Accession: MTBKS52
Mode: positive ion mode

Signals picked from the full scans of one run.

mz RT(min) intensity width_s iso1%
532.430 16.90 3.6e1 4 -
496.456 16.90 2.9e1 5 -
559.453 16.90 2.8e1 4 -
482.445 16.90 2.2e1 6 -
662.597 16.91 7.2e1 22 -
644.559 16.91 5.9e1 7 -
633.548 16.91 5.0e1 10 -
524.474 16.91 4.7e1 4 -
718.656 16.91 3.9e1 4 -
510.464 16.91 3.7e1 6 -
102.132 16.91 3.4e1 18 -
714.620 16.91 3.0e1 5 -
545.434 16.91 2.7e1 4 -
430.885 16.91 2.6e1 8 -
547.455 16.91 2.2e1 4 -
705.620 16.91 2.2e1 5 -
676.600 16.92 6.4e1 4 -
595.548 16.92 5.8e1 7 -
659.555 16.92 4.8e1 5 -
588.500 16.92 4.6e1 8 -
563.484 16.92 4.0e1 17 -
686.595 16.92 3.8e1 8 -
670.581 16.92 3.1e1 5 -
393.272 16.92 3.1e1 4 -
506.437 16.92 2.1e1 5 -
197.975 16.92 1.7e1 6 -
415.264 16.92 1.7e1 3 -
518.434 16.92 1.6e1 5 -
596.421 16.92 1.2e1 5 -
568.536 16.93 6.4e1 4 -
630.545 16.93 6.1e1 10 -
593.531 16.93 6.0e1 7 -
688.606 16.93 5.1e1 7 -
581.529 16.93 5.0e1 5 -
714.612 16.93 3.2e1 4 -
627.506 16.93 3.0e1 4 -
599.488 16.93 2.8e1 4 -
498.454 16.93 2.5e1 4 -
186.145 16.93 2.1e1 10 -
624.579 16.94 7.1e1 4 -
646.565 16.94 6.6e1 14 62
602.517 16.94 5.9e1 5 -
610.577 16.94 5.8e1 14 -
609.560 16.94 5.0e1 6 -
631.543 16.94 4.9e1 7 -
702.607 16.94 4.3e1 4 -
555.522 16.94 2.7e1 12 -
226.944 16.95 6.8e1 5 -
635.568 16.95 5.5e1 3 -
661.591 16.95 3.2e1 4 -
570.450 16.95 2.0e1 5 -
124.092 16.95 1.4e1 5 -
441.271 16.96 4.7e1 5 -
615.516 16.96 3.1e1 5 -
273.155 16.96 4.5e1 5 -
593.364 16.97 3.5e1 4 -
149.027 16.97 1.8e1 6 -
268.254 16.99 4.7e1 3 -
304.290 16.99 4.2e1 5 -
198.184 16.99 3.0e1 4 -
173.135 16.99 2.5e1 4 -
639.492 16.99 2.2e1 4 -
184.167 16.99 1.9e1 3 -
254.238 17.00 6.2e1 3 -
221.168 17.00 3.7e1 3 -
432.298 17.00 1.4e1 3 -
193.155 17.01 6.8e1 5 -
376.299 17.01 5.8e1 4 -
175.145 17.01 4.3e1 4 -
390.277 17.01 3.4e1 4 -
282.275 17.01 3.0e1 4 -
821.485 17.01 2.2e1 4 -
209.151 17.01 2.1e1 4 -
543.407 17.01 1.5e1 6 -
361.306 17.01 4.5e1 5 -
285.172 17.01 2.2e1 5 -
567.515 17.03 4.0e1 4 -
720.655 17.04 4.0e1 5 -
600.502 17.04 3.6e1 4 -
414.250 17.04 3.2e1 3 -
496.449 17.04 2.3e1 3 -
699.585 17.04 2.2e1 3 -
821.455 17.04 2.0e1 3 -
591.508 17.05 4.1e1 4 -
583.544 17.05 3.4e1 4 -
487.325 17.05 2.8e1 5 -
413.241 17.06 6.8e1 5 -
565.501 17.06 4.6e1 4 -
579.525 17.06 4.4e1 4 -
551.482 17.06 3.9e1 5 -
553.507 17.06 3.6e1 4 -
512.471 17.06 3.1e1 4 -
701.605 17.06 2.9e1 4 -
391.260 17.06 2.6e1 4 -
543.422 17.06 2.3e1 4 -
638.599 17.07 6.5e1 4 53
538.500 17.07 6.3e1 4 -
615.507 17.07 4.6e1 7 -
521.443 17.07 2.3e1 7 -
550.490 17.07 6.1e1 5 -
